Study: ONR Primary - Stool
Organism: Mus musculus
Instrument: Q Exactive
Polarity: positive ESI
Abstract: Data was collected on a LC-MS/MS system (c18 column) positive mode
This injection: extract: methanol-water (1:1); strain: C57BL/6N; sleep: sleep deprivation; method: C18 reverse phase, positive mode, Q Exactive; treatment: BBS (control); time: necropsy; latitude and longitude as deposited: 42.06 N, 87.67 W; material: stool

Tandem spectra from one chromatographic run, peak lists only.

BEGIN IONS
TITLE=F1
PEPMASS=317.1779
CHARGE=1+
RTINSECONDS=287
317.1772 100
277.1396 26
128.9855 9
85.0859 5
56.9652 14
END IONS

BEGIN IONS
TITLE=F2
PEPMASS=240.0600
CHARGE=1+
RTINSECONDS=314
162.0182 65
105.0334 100
95.8905 5
91.9121 6
END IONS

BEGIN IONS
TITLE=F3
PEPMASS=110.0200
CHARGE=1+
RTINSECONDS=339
96.0091 9
90.9477 5
87.0040 100
77.9989 15
72.9373 7
67.0544 5
END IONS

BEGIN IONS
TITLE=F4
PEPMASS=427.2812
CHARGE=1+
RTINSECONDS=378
273.9609 90
203.1454 88
191.1783 86
175.1475 100
142.1437 96
115.1376 81
106.8590 88
END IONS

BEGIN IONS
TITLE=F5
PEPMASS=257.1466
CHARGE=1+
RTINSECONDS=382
140.0678 100
122.7045 7
91.9133 13
83.7419 6
76.7163 7
58.4866 5
57.2100 6
55.6739 6
END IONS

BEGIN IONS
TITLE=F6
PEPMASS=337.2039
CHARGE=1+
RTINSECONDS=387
337.2041 100
319.1925 18
304.6636 3
149.4997 2
143.3239 2
130.4372 3
122.2166 3
74.3672 2
67.6257 2
57.6548 2
END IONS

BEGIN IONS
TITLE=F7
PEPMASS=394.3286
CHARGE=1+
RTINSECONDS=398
394.3284 100
345.7482 3
277.5125 4
154.6846 3
145.5057 3
106.7855 3
93.4397 3
87.2684 3
75.4323 2
61.6727 3
END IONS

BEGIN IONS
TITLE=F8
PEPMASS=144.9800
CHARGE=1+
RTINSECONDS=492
121.9659 100
103.9553 10
62.9293 18
END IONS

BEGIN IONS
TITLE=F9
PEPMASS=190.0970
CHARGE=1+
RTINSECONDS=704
190.0956 100
173.0823 11
172.0871 16
149.0824 12
149.0717 7
148.0870 37
125.0709 32
108.0560 5
107.0602 39
84.0445 11
END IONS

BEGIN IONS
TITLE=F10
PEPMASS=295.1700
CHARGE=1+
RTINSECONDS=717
254.8435 19
254.1401 100
237.1127 70
234.8911 19
231.8997 78
213.1122 22
84.9591 19
END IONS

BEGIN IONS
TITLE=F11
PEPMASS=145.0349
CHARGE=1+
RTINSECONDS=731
122.0190 100
121.9660 38
97.0075 9
84.9597 16
62.9293 8
END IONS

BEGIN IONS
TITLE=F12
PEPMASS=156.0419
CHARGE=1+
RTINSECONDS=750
156.0419 100
142.9673 15
132.9591 15
131.9739 42
130.0633 14
115.9639 24
113.9635 88
90.9476 31
74.0970 17
72.9373 78
END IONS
